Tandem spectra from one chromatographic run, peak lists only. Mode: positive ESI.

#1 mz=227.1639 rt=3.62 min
107.086:34 109.101:52 121.101:22 123.080:100 125.096:25 127.112:25 133.101:49 149.132:55 151.112:65 153.091:30 167.143:55 173.132:36 191.143:37 209.153:83

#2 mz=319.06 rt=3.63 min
105.034:15 116.966:2 202.981:3 220.992:29 243.013:16 261.023:100 275.039:46 301.054:24

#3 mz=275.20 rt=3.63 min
105.070:35 107.086:18 109.102:18 119.086:39 121.101:15 131.085:18 133.101:47 145.101:23 147.117:40 159.116:22 161.096:16 173.132:13 257.191:15 275.200:100

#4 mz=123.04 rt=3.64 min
105.034:100

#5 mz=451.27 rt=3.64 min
125.096:2 151.073:1 165.090:1 235.093:3 251.125:10 291.156:5 309.166:16 335.182:33 349.198:2 375.214:1 377.193:5 393.224:10 433.257:6 451.267:100

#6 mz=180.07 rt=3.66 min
105.034:100 106.037:3 112.991:6 115.007:4 131.001:6 133.017:5 171.033:3 173.048:13

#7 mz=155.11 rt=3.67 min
107.086:3 109.065:3 109.101:100 113.964:14 119.086:3 131.974:2 137.096:15 155.106:5

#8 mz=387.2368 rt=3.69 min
107.086:32 109.101:5 125.096:100 135.080:11 137.060:5 143.107:10 153.091:11 171.101:17 181.122:6 189.112:54 199.097:6 199.132:6 227.128:9 387.231:8

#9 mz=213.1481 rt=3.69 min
107.086:71 109.101:40 111.081:32 119.086:63 133.101:41 135.117:92 137.096:32 149.132:84 153.091:39 153.127:63 159.117:37 167.143:32 177.127:36 195.138:100

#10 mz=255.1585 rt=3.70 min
107.086:56 109.065:35 109.101:36 111.080:37 121.028:42 121.101:33 123.080:47 133.101:30 139.075:30 155.033:36 191.143:36 209.154:33 219.138:31 237.148:100

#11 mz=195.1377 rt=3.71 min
107.086:50 109.101:23 117.070:22 119.086:44 121.101:17 131.085:19 133.101:43 135.117:77 137.096:22 149.132:56 153.127:21 159.117:44 177.127:41 195.138:100

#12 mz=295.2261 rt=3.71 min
107.086:66 109.101:34 111.081:39 119.086:40 121.101:46 125.096:63 133.101:54 135.117:37 147.117:43 151.112:58 161.132:35 163.111:35 165.127:37 277.215:100

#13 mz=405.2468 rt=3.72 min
107.086:21 125.096:100 135.080:8 143.106:14 153.091:12 171.101:26 189.112:95 199.132:6 217.143:48 227.127:42 245.138:47 295.190:3 369.227:16 387.238:24

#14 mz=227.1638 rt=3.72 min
107.086:65 109.101:100 111.081:23 121.101:30 123.080:43 125.096:75 127.112:25 133.101:20 149.132:61 151.112:45 167.143:83 189.112:35 191.143:21 209.154:38

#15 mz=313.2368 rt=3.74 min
107.086:66 109.101:79 119.086:37 121.101:63 123.081:31 125.096:54 133.101:45 135.117:49 137.096:35 139.112:53 147.117:43 149.132:44 165.127:38 277.215:100

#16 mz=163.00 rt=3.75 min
105.034:73 116.966:15 139.982:100

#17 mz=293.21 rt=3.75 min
107.086:65 109.101:46 119.086:53 121.101:41 123.080:51 125.096:42 127.112:45 137.096:45 147.117:46 149.096:83 151.112:94 163.112:54 275.200:87 293.210:100

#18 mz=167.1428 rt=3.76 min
102.970:7 105.034:5 107.086:32 109.065:8 109.101:6 111.081:13 121.101:16 123.117:4 125.096:4 125.986:4 149.023:14 149.096:8 149.132:77 167.143:100

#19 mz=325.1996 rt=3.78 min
107.086:50 109.065:46 109.102:40 123.080:58 125.096:55 133.101:44 137.096:48 149.096:45 153.090:38 163.111:44 165.091:44 289.179:72 307.189:45 325.198:100

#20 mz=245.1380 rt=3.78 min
101.060:3 107.086:21 109.102:2 111.081:3 125.096:100 135.080:14 143.107:3 153.091:6 171.102:20 189.112:68 199.112:3 227.127:9 227.181:6 245.136:45

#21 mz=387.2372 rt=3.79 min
107.086:27 109.101:2 111.081:2 125.096:100 135.080:8 143.107:9 153.091:10 171.101:17 189.112:44 199.132:4 227.127:7 245.070:3 245.137:3 369.189:5

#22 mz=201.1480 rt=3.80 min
101.060:2 103.076:11 109.101:33 113.096:1 114.055:4 119.086:2 127.112:61 131.085:2 137.132:2 145.122:36 155.143:1 159.116:2 165.092:1 201.148:100

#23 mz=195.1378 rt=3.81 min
105.070:21 107.086:58 111.080:15 117.070:32 121.065:17 121.101:33 131.085:36 133.101:100 135.117:96 149.132:80 151.111:15 159.117:68 177.127:45 195.138:96

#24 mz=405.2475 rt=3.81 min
107.086:19 125.096:100 135.081:6 143.107:15 153.091:12 171.101:31 189.112:86 199.132:6 217.143:36 227.127:46 245.138:39 295.191:4 369.227:17 387.237:32

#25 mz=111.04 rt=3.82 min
105.045:100

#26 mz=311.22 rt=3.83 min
107.086:70 109.101:43 119.086:47 121.101:41 123.080:44 125.096:76 127.112:41 133.101:43 137.096:34 149.096:47 163.112:34 275.200:100 293.174:35 293.211:79

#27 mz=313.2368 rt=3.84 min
107.086:78 109.101:100 119.086:49 121.101:71 123.081:46 125.096:60 133.101:42 135.117:61 137.096:50 139.112:58 147.116:46 151.112:41 155.107:39 277.216:99

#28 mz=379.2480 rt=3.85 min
107.086:40 109.101:33 119.086:30 121.101:36 125.096:42 127.112:90 133.101:40 135.080:37 145.101:30 147.117:35 153.091:43 155.106:47 209.117:100 379.246:45

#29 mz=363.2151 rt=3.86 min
107.086:6 109.101:4 119.086:4 121.101:4 123.080:5 125.096:3 133.101:3 135.081:4 147.117:3 149.023:12 149.132:4 163.112:3 167.070:10 363.214:100

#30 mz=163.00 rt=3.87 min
105.034:17 116.966:20 139.982:100

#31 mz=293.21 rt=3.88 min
105.070:50 107.086:72 109.101:48 119.086:59 123.081:66 127.112:63 133.101:57 137.096:48 147.117:65 149.096:62 151.112:51 159.117:48 275.200:100 293.210:79

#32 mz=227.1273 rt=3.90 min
107.086:17 109.101:26 121.101:7 123.081:14 125.096:53 133.101:8 135.080:8 149.133:8 151.112:42 171.101:12 189.112:33 191.143:8 209.154:16 227.127:100

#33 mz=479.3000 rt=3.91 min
107.086:19 109.101:13 119.086:12 125.096:22 127.112:19 133.101:12 135.081:13 149.096:12 153.091:17 155.107:13 159.117:11 163.112:15 297.064:14 479.298:100

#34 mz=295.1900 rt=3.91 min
107.086:21 121.101:29 123.081:16 125.060:29 127.112:27 133.101:20 135.117:16 151.112:20 163.112:28 181.122:19 191.106:34 209.117:100 277.179:18 277.216:25

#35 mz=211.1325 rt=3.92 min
105.070:26 111.044:89 113.060:35 119.086:31 133.101:53 135.117:26 147.117:38 149.060:39 153.091:27 157.101:31 175.112:39 175.148:45 193.122:100 211.133:96

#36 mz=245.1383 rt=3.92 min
107.086:17 109.101:4 111.081:4 125.096:100 135.080:11 143.107:6 153.091:7 171.101:18 189.112:65 227.127:11 245.137:37

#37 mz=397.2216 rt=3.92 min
107.086:23 109.102:15 123.081:10 125.096:100 127.112:20 135.081:15 153.091:23 155.106:16 171.102:23 189.112:91 209.117:19 227.128:81 245.138:24 397.220:31

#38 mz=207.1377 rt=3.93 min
107.086:39 109.065:21 119.049:21 119.086:25 123.080:28 135.080:29 137.096:33 147.080:23 147.117:32 149.096:81 164.046:23 179.070:28 189.127:100 207.138:95

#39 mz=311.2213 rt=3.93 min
107.086:35 109.101:39 125.096:46 133.101:21 137.096:19 139.112:33 149.096:26 151.112:32 155.106:20 163.112:48 177.127:19 195.138:20 275.200:58 293.210:100

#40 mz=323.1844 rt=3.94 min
107.086:12 109.065:19 109.101:10 121.101:10 123.080:12 125.096:10 127.112:9 135.080:14 149.096:11 153.091:40 167.107:11 287.164:11 305.174:15 323.182:100

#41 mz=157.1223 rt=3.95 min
101.060:5 111.081:8 111.117:16 115.964:7 121.101:58 129.070:4 139.075:5 139.112:100 142.078:5 157.122:54

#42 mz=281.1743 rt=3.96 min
107.086:20 109.065:23 109.101:25 111.081:25 123.080:26 125.096:29 127.112:38 133.101:22 137.096:24 155.107:24 177.090:22 245.153:24 263.165:37 281.172:100

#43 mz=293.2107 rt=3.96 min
107.086:19 109.101:17 119.086:14 123.042:17 123.081:14 145.101:14 149.096:21 151.112:45 153.091:13 163.112:25 177.127:15 223.133:19 275.200:27 293.211:100

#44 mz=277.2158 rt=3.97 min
105.070:24 107.086:57 109.101:29 119.086:35 121.101:55 133.101:31 135.117:58 145.101:21 147.117:31 149.096:19 149.132:44 161.132:22 175.112:19 277.216:100

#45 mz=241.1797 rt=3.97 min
107.086:69 109.101:4 121.101:7 125.096:100 135.117:4 143.106:19 153.091:3 181.122:4 181.158:3 194.944:9 195.138:7 217.960:6 223.132:6 223.168:6

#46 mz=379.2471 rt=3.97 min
107.086:45 109.065:24 109.101:28 121.101:28 123.081:29 125.096:50 127.112:41 133.101:32 145.101:26 149.096:27 153.091:29 155.106:26 209.117:100 379.246:34

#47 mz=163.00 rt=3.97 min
105.034:15 116.966:26 139.982:100

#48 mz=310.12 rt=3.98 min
100.022:36 116.017:33 118.032:39 166.956:100 184.967:2 197.998:2 292.198:2

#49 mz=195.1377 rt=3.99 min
105.070:27 107.086:78 111.081:21 117.070:31 121.065:20 121.101:54 131.085:40 133.101:68 135.117:91 149.132:100 151.111:23 159.117:80 177.127:50 195.138:84

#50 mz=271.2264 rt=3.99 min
107.086:30 109.101:53 111.117:52 119.086:36 121.101:42 123.117:28 133.101:60 135.117:49 137.096:25 147.117:60 151.112:28 161.132:53 217.195:100 235.205:37

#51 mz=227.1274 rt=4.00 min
107.086:18 109.101:26 111.081:8 123.081:16 125.096:54 127.111:9 135.081:11 151.112:14 153.091:8 171.101:11 189.112:30 191.143:9 209.153:18 227.127:100

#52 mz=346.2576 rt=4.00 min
107.086:17 109.101:19 125.096:26 139.112:27 155.106:19 157.122:34 163.111:25 173.118:19 175.112:19 189.112:17 193.122:71 211.133:94 275.200:24 293.211:100

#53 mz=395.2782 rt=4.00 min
107.086:46 109.101:31 123.081:30 125.096:100 127.112:75 133.101:32 149.096:38 151.111:33 155.107:57 165.127:47 189.127:45 193.158:34 209.153:32 221.153:35

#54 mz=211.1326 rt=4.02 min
105.070:32 111.080:18 113.060:21 119.086:37 121.101:18 129.070:22 131.085:29 133.101:39 147.117:40 149.096:17 157.101:46 175.112:52 193.122:100 211.133:49

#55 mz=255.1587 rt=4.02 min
107.086:5 109.101:15 125.096:5 137.096:7 139.075:13 149.132:11 151.111:5 151.148:11 153.091:5 167.143:7 175.148:4 191.143:7 193.158:4 195.138:100

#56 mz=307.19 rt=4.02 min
107.086:20 109.029:28 109.065:16 119.086:17 123.081:17 137.096:22 145.101:15 161.096:25 163.111:22 191.106:24 193.122:29 271.169:20 289.180:32 307.188:100

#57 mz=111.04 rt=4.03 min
104.107:61 105.045:100

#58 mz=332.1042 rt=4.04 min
105.034:4 109.065:3 121.029:10 122.032:5 140.014:90 149.060:20 150.063:13 165.054:24 166.058:21 177.028:100 278.219:3 291.070:3 296.258:2 332.104:17

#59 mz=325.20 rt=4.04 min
107.086:44 109.101:53 121.101:41 123.081:57 125.096:38 135.080:40 137.096:51 153.091:41 163.111:46 191.106:47 261.184:50 289.179:100 307.189:79 325.197:79

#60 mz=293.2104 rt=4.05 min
107.086:12 119.086:13 127.112:12 133.101:11 137.096:12 149.096:20 151.112:74 153.091:25 163.111:24 165.127:15 177.127:14 223.133:15 275.200:30 293.210:100

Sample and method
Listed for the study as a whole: Homo sapiens, Felis catus
Mass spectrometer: qExactive
Preparation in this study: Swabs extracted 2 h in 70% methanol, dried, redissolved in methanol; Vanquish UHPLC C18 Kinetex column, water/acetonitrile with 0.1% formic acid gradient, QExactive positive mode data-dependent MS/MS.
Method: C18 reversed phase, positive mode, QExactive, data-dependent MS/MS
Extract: 70% methanol swab extract
Data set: Fermentation Festival Samples GNPS
Repository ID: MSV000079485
